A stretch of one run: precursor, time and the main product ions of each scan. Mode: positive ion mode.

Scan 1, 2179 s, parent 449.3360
mz,intensity
155.0112,8
277.2441,15
289.3624,9
295.3564,8
342.3598,12
349.2784,12
361.3957,9
377.3043,8
389.3828,21
390.2824,23
391.4184,28
403.4601,15
417.8002,11
419.4906,27
427.4994,11
428.3264,11
431.3999,100
433.3972,11

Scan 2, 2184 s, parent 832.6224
mz,intensity
184.0431,19
639.6933,12
642.5048,12
647.7381,12
655.7422,14
657.8221,8
660.7064,9
673.7166,10
682.5060,8
691.8046,8
773.7354,38
780.7078,15
782.6931,25
789.7566,12
796.7426,16
798.6910,15
800.8401,24
814.7712,100

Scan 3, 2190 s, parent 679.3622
mz,intensity
183.9942,57
185.1014,15
284.1850,14
316.7439,14
389.4395,17
391.3733,21
423.3821,52
547.5861,17
576.5327,16
581.6235,17
595.5766,15
619.6776,21
639.6517,17
641.2851,14
661.0336,18
661.7893,100
662.5724,57
670.6837,15

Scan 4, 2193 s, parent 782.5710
mz,intensity
184.0144,100
516.3932,2
599.5907,6
641.6630,26
722.6570,4
723.6972,25
739.6475,2
764.6393,22

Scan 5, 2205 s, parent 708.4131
mz,intensity
184.0639,100
185.0410,24
186.0354,17
319.1838,23
345.3931,16
390.4243,92
392.3654,26
549.4127,16
567.5765,35
580.4919,13
589.4221,13
621.5551,94
648.5335,32
649.4827,19
650.6308,29
673.7156,15
690.4865,74
691.5703,29

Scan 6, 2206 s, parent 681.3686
mz,intensity
184.0768,13
341.3414,18
359.0454,9
411.4417,11
539.4907,9
545.8696,10
556.7767,26
557.7550,15
610.6117,9
621.4938,92
622.4765,100
623.6359,38
625.5072,9
645.6191,11
646.4619,11
662.7888,13
663.7525,42
671.5226,14

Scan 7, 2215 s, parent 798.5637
mz,intensity
183.9889,70
558.4432,7
614.5863,4
615.5411,10
639.5793,4
657.6116,14
658.5477,3
698.6013,3
737.6735,7
738.5586,52
739.5862,67
755.5833,5
762.5592,2
780.6272,100

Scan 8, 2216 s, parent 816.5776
mz,intensity
184.0417,33
461.3173,8
462.2803,10
602.5263,4
620.5803,3
631.7770,4
639.7053,7
657.7562,6
675.6868,14
678.6475,3
716.6556,4
742.6945,9
755.6240,5
757.7037,6
780.7568,5
782.6792,9
798.7115,100
799.7242,4

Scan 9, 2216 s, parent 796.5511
mz,intensity
146.9816,4
184.0730,100
612.4656,5
613.4785,74
736.4595,5
737.4706,55
796.5457,21

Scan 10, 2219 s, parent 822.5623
mz,intensity
184.0183,3
639.6520,16
681.6579,4
763.6215,100
764.2505,5
804.7067,13

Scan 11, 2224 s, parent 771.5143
mz,intensity
124.9997,2
173.0208,3
184.0730,100
185.0767,11
337.2734,21
525.4693,3
543.4785,8
599.5021,40
617.5139,5
673.5396,11
679.4716,3

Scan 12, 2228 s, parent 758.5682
mz,intensity
184.0021,100
184.9642,8
186.0920,4
518.5201,2
599.6502,4
617.5933,12
740.7026,11

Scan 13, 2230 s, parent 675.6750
mz,intensity
91.9042,5
160.0687,5
173.1323,12
184.0729,100
185.0773,6
249.0351,5
270.3070,5
290.7535,6
303.3074,6
338.3410,15

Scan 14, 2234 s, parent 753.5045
mz,intensity
337.2937,67
392.4179,6
393.3073,7
507.4822,5
525.5082,6
553.4700,8
567.5182,4
581.5754,6
599.6986,14
612.6371,8
629.5983,5
641.5715,4
661.5571,18
679.5780,50
694.5974,8
697.5532,25
717.7309,5
735.5994,100

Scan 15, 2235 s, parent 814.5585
mz,intensity
184.0471,41
341.4041,5
461.3241,73
479.2719,16
594.5381,12
629.7131,28
634.5720,16
655.6158,8
673.7076,20
714.6521,6
741.6094,20
754.7097,5
755.6650,15
756.8526,4
778.7988,6
780.7101,7
796.6966,100
797.7210,6

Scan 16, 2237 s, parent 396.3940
mz,intensity
110.1329,14
130.0274,28
151.1505,17
184.0879,10
185.9588,11
223.0991,13
224.0355,17
249.2671,15
255.2472,19
279.1877,17
284.1029,14
326.0692,10
337.2026,24
338.3112,18
354.3393,21
361.2639,16
378.4436,100
379.3661,64

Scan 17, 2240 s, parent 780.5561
mz,intensity
184.0175,100
184.8569,2
389.3687,2
496.5319,3
597.6346,8
639.6144,61
657.8179,3
721.6200,37
737.6573,3
762.6763,36

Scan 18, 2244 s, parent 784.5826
mz,intensity
184.0264,91
185.0117,15
186.0740,3
287.3497,2
339.3333,10
357.4316,2
361.2979,3
502.5560,2
520.5510,9
625.6537,8
643.6639,100
661.7309,2
725.6799,8
741.7050,2
766.6979,50
767.7551,3

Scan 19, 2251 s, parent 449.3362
mz,intensity
108.9668,7
155.0319,7
183.9344,9
289.3392,8
347.3354,9
389.4405,23
390.4203,13
395.7512,8
404.3488,7
405.2880,9
407.3875,12
413.4651,11
420.2805,11
428.8685,7
431.3599,100
432.4464,35
433.2804,9
434.2790,8

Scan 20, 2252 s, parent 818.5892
mz,intensity
184.0039,18
482.3617,3
577.4548,3
633.7432,13
635.6282,4
677.7379,5
678.5966,54
718.6187,100
747.6243,2
759.5742,57
775.5518,3
782.7382,11
800.7150,78

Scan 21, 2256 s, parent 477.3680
mz,intensity
151.1285,9
167.0619,13
232.9872,9
285.3184,10
397.2152,8
406.7928,15
417.4636,64
419.2408,23
420.8758,9
432.5320,8
441.5356,55
442.4013,12
445.4597,49
459.5520,49
460.4763,100
461.7465,14
468.2897,24
469.1636,15

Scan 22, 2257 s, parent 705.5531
mz,intensity
184.0516,100
433.3281,2
437.4545,2
451.4509,94
465.4380,71
531.4566,3
533.5313,3
564.6096,3
581.6846,5
591.7293,4
634.8691,9
647.5812,4
662.4113,4
680.3170,2
687.6852,86
688.6597,8
694.3908,3
696.2960,4

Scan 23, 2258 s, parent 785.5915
mz,intensity
184.0037,100
185.0498,4
399.3282,3
504.4703,3
601.6550,11
627.6754,4
645.6495,27
662.6131,3
663.6297,3
668.5132,3
686.6826,3
727.4811,6
728.5875,4
743.3374,8
754.5881,3
768.6321,61
769.6844,3
777.3723,3

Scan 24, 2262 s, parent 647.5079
mz,intensity
171.0597,3
184.0319,100
184.9115,5
187.1753,3
283.2956,2
337.3838,8
361.2835,4
367.3290,2
446.4344,2
576.7551,4
629.7618,15

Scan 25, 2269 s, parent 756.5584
mz,intensity
183.9926,100
364.3628,2
375.3142,2
516.4131,3
615.6017,40
696.4994,3
697.5739,10
738.0103,2
738.6395,15

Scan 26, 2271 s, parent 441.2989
mz,intensity
129.1690,19
175.0838,19
184.0821,20
269.1431,39
283.2945,36
287.3272,25
315.3315,65
367.3502,38
381.4374,72
389.6982,30
399.3165,18
409.4829,22
411.5074,61
423.4029,100
424.3528,24
430.8541,30
431.6634,18
432.5310,30

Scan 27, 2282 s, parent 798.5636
mz,intensity
183.9915,100
615.6147,8
639.6192,2
657.6363,15
658.5760,6
737.7732,2
738.6285,16
739.6146,61
755.5537,2
780.6410,35

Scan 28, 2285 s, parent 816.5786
mz,intensity
183.9907,44
341.3288,3
462.4129,2
602.4820,6
631.6790,3
639.6866,7
657.7081,8
675.1151,3
675.7806,19
676.6467,2
716.7003,7
739.7369,7
755.6638,6
757.7418,6
780.6732,14
782.8582,3
798.7009,100
799.5813,3

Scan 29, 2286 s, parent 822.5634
mz,intensity
104.1066,2
124.9997,6
146.9817,23
184.0732,100
481.2328,2
599.5023,4
639.4943,81
681.5051,5
763.4873,2

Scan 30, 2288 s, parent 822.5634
mz,intensity
184.0586,3
639.6673,13
681.7881,4
762.7975,4
763.6664,100
779.6782,3
804.7037,11

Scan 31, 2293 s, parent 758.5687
mz,intensity
183.9831,100
500.4147,2
518.3679,31
575.6840,2
617.5790,15
698.4957,5
699.5562,9
740.6516,69

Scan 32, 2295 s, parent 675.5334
mz,intensity
124.9997,7
184.0730,100
185.0767,28
186.0774,13

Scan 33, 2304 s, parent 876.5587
mz,intensity
287.0074,42
526.6286,18
577.6174,89
603.7151,74
691.7606,19
693.7524,19
716.5710,15
756.9875,20
778.7751,19
789.5992,19
794.6127,29
816.6978,44
817.6129,44
818.6649,18
840.4004,23
844.5389,19
858.6382,100
859.6478,19

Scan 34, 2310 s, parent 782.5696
mz,intensity
184.0297,100
542.5079,7
599.6229,3
641.6791,30
722.6273,5
723.6444,18
764.7518,27

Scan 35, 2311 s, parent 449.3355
mz,intensity
143.1704,13
313.3909,24
349.9002,23
361.4267,11
375.4193,19
377.3324,11
387.4612,11
389.2568,42
390.1895,20
391.4579,27
395.4291,11
397.9418,26
404.3630,14
417.7914,9
419.4954,56
431.4954,100
432.4771,16
434.5049,9

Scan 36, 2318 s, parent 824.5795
mz,intensity
184.0228,9
641.5997,15
665.6960,3
683.6446,7
684.5355,6
748.6404,7
764.7708,5
765.6099,100
781.6006,2
788.6920,4
806.6319,53

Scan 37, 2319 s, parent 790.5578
mz,intensity
184.0235,24
185.0600,3
406.3950,2
605.6865,100
644.6419,4
649.6537,20
650.6922,3
690.6550,3
731.6801,8
747.7439,5
754.7319,3
756.7746,7
758.6613,2
772.6893,37
773.6411,5

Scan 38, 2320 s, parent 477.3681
mz,intensity
285.1317,9
317.2649,11
383.1768,10
389.3201,27
403.2746,9
417.2409,26
418.2575,12
419.4163,43
421.2643,12
433.3965,8
441.5356,16
451.1049,10
452.1951,8
458.4227,7
459.4091,100
460.3911,97
468.5385,23
472.4438,12

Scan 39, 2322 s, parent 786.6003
mz,intensity
183.9975,100
184.9263,6
502.4865,2
601.7038,6
645.6224,16
662.7140,3
663.6600,13
727.6390,4
743.6126,3
754.6769,3
768.6742,29

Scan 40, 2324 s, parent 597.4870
mz,intensity
201.1616,4
203.1997,4
267.2278,6
311.3095,25
313.2702,100
341.3724,6
363.0106,4
367.4397,5
499.4799,6
516.5192,5
520.6640,4
525.7783,5
531.0945,5
537.9066,4
555.6566,5
578.9852,4
579.6387,12
580.6480,4

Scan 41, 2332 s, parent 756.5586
mz,intensity
184.0232,56
364.3969,2
393.3770,3
520.4454,5
615.6103,100
616.5375,3
695.6085,2
696.6142,3
697.5621,15
713.6731,2
720.6342,3
738.6808,16

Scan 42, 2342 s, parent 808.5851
mz,intensity
183.9738,23
544.4512,5
623.7231,10
625.6878,5
649.5895,2
667.5923,34
685.6646,2
748.7611,3
749.5831,33
750.5898,3
776.7811,5
790.6479,100

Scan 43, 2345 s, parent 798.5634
mz,intensity
184.0166,82
184.9072,2
615.6171,7
657.7014,8
738.7169,8
739.6250,47
780.6393,100

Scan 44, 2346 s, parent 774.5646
mz,intensity
183.9661,69
184.9428,6
516.4979,2
533.8854,3
534.5219,3
615.6714,3
633.5885,74
713.5486,3
738.6767,2
756.6009,100

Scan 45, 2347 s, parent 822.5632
mz,intensity
124.9996,3
146.9817,5
184.0731,100
639.4940,53
663.4918,2
681.5053,6
763.4876,12
822.5678,3

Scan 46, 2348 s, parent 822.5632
mz,intensity
183.9921,11
639.6100,11
681.5976,7
699.6640,2
763.5590,100
779.5679,7
786.6573,2
804.6500,26

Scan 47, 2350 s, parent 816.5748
mz,intensity
183.9699,40
341.3246,3
392.3568,9
496.4327,3
631.7125,9
644.6369,4
666.5042,6
675.6819,19
676.4889,4
716.6630,6
739.6889,4
757.6875,14
764.7874,3
766.7285,5
780.7322,5
782.7576,7
798.6443,100
799.9088,3

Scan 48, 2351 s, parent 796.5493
mz,intensity
184.0007,69
540.3709,3
613.5167,13
629.0126,2
655.6373,18
708.6129,8
736.6112,9
737.5753,100
738.5819,4
753.6056,6
764.7307,3
778.7275,26

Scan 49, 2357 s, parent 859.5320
mz,intensity
121.9558,6
123.0749,6
129.0979,6
179.2186,6
181.8181,5
184.0729,100
185.0759,10
238.0510,6
369.3574,6
410.8112,5
419.1960,6
439.2595,5
543.4783,9
593.8743,7
599.5078,28
713.4459,6

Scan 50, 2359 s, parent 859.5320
mz,intensity
184.0987,2
479.2988,3
503.2797,4
505.3192,4
575.5158,2
579.3965,5
599.6318,100
674.7043,9
740.8199,4
772.6600,7
773.7293,4
774.7269,3
791.6633,2
799.6752,12
800.5754,10
821.7678,2
823.7986,3
841.7684,27

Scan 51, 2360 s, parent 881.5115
mz,intensity
283.0092,85
527.4003,6
545.4800,3
599.6577,31
601.5021,11
619.4146,13
621.6356,100
622.9047,4
639.5834,12
719.7170,4
737.6832,5
762.6076,4
796.7327,14
799.8868,3
821.6564,17
822.8632,4
825.6450,3
863.7230,17

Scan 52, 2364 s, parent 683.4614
mz,intensity
264.2578,84
265.2243,41
319.2389,39
320.3485,25
364.4038,84
365.4245,61
502.6855,69
503.7229,48
520.6883,38
542.5876,36
594.8092,42
607.5886,28
623.4303,32
624.6089,100
625.6951,77
627.7435,35
665.0300,50
665.7593,86

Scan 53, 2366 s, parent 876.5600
mz,intensity
311.3320,11
577.5917,100
592.4694,11
603.6232,46
604.3215,12
691.7614,30
708.8516,11
789.5864,98
791.6514,15
816.5708,22
817.6300,51
818.5568,12
832.6954,13
840.6378,16
842.0021,13
844.5848,14
858.6715,75
859.7043,23

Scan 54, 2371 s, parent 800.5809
mz,intensity
183.9851,22
641.6678,5
659.5930,11
682.5026,5
740.6058,3
741.6585,5
764.6812,5
782.6465,100

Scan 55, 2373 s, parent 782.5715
mz,intensity
184.0168,100
390.4091,4
392.3895,3
393.3474,2
514.4088,3
516.3828,3
542.4557,30
597.6307,8
599.6029,8
623.6684,3
641.5906,65
642.6051,3
721.5184,3
722.7352,14
723.6262,60
739.6912,3
746.7852,4
764.6564,66

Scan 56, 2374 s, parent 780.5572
mz,intensity
184.0079,29
597.6760,7
639.6276,79
721.6272,100
722.6498,3
762.6470,17

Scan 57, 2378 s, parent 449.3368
mz,intensity
227.1966,8
259.1624,8
294.0991,10
307.3785,14
336.1779,8
393.2161,8
403.4764,10
407.9127,13
413.3982,19
414.4945,8
418.8882,25
419.9403,14
421.3441,12
431.4655,100
432.3591,18
433.2429,14
438.7332,20
440.8387,28

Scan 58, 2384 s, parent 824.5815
mz,intensity
184.0469,14
639.6458,2
641.5908,11
683.6613,8
684.5895,2
764.9141,5
765.5784,100
781.7314,4
788.7128,4
806.6293,52

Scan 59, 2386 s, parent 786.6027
mz,intensity
184.0205,100
184.9183,6
601.7194,5
645.6489,24
662.5906,3
663.6627,6
726.7102,2
727.6505,5
728.6439,3
743.6163,9
750.7941,2
754.7752,4
768.7017,65
769.6794,2

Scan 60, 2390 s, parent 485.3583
mz,intensity
177.0796,12
285.2698,11
341.3902,11
359.3298,19
370.4436,10
378.8279,10
409.3407,15
413.5095,14
425.4385,82
427.5158,27
443.2650,18
449.3254,8
451.6990,9
453.9168,11
457.5417,11
467.3136,100
468.4414,48
476.8242,10

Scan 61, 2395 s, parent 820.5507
mz,intensity
146.9817,4
184.0731,65
185.0765,6
337.2702,2
339.2890,5
637.4791,14
638.4828,100
649.5157,4
677.5921,2
680.4940,6
761.4750,3
762.4741,25

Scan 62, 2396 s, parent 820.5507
mz,intensity
184.0823,6
337.2772,9
339.3475,5
385.3874,2
387.3651,5
638.6818,8
649.6856,6
680.8030,4
698.6277,2
723.5987,3
761.7575,16
762.6182,100
763.7099,2
778.0656,3
778.7072,4
785.6087,4
803.6792,19
812.9179,3

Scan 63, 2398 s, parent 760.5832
mz,intensity
184.0325,100
184.9546,5
504.5311,3
520.5042,3
522.5886,6
601.7365,3
619.7126,12
637.7475,4
742.7039,36

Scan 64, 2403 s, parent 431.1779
mz,intensity
125.0791,25
141.0220,31
149.0453,10
191.0983,11
273.0971,51
289.2160,37
291.0698,13
307.2993,54
311.3700,63
312.3470,22
318.9299,29
320.9818,44
343.2578,22
357.4255,12
373.1540,15
389.1841,10
413.2828,100
414.3523,11

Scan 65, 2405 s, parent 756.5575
mz,intensity
183.9706,73
364.3134,4
393.3134,2
480.4752,3
516.3912,6
518.3944,3
573.5576,3
614.6774,3
615.5952,100
657.4130,2
697.6509,21
713.5218,3
738.6256,16

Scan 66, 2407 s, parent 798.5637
mz,intensity
183.9790,100
480.3911,2
522.4223,2
578.5403,2
615.6089,10
639.6205,4
657.6183,16
738.5734,10
739.5873,48
780.6100,65

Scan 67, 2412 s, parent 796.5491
mz,intensity
184.0038,27
613.6991,7
624.7448,9
655.6782,11
708.6600,2
737.5870,100
738.6948,4
764.7756,3
778.5878,14

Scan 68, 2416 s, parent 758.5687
mz,intensity
183.9457,92
184.8721,2
518.3538,13
573.6302,6
617.7090,10
699.6266,2
740.6261,100
741.4644,2

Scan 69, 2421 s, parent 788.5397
mz,intensity
184.0172,100
185.1583,6
404.3885,5
599.6603,4
603.6915,52
645.7537,3
647.6624,39
664.5589,6
665.6665,4
727.9863,2
729.5331,17
744.5684,2
745.5923,6
752.8245,2
756.7353,5
757.9984,2
770.6640,81
771.7375,7

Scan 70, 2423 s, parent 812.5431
mz,intensity
183.9844,38
528.3976,9
544.5164,10
545.5126,8
623.6984,13
627.6839,100
629.6288,8
671.7192,24
714.7490,6
725.6686,8
752.8402,18
753.7086,75
754.6325,16
769.5006,12
780.6829,6
794.0809,8
794.7925,72
795.6801,7

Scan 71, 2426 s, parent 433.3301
mz,intensity
85.0742,52
127.0581,82
141.0850,68
149.0637,16
167.1300,12
211.0118,3
275.2260,59
289.1761,59
293.2205,100
303.2433,3
307.2985,66
321.0038,11
322.9949,9
373.3290,3
411.9037,4
415.4504,15
416.4563,15
425.0152,6

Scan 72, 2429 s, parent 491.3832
mz,intensity
195.0806,4
239.1342,4
283.2274,4
339.4050,5
341.2807,100
342.1937,5
359.3659,6
372.9964,6
406.3638,5
417.3341,4
421.3458,4
457.3129,5
461.5609,12
472.9011,9
473.5164,54
474.4633,4
475.4671,6
476.1890,11

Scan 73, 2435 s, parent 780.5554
mz,intensity
146.9816,3
184.0730,100
597.4846,15
639.4977,4
721.4765,21
780.5520,10

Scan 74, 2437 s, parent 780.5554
mz,intensity
184.0225,27
540.4730,3
597.7421,7
639.6750,27
721.6575,100
722.7123,5
737.5885,2
762.7225,11

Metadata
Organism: Papio anubis
MS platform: LTQ Orbitrap Velos (Thermo Scientific)
Sample: material: fetal cardiac tissue
Project: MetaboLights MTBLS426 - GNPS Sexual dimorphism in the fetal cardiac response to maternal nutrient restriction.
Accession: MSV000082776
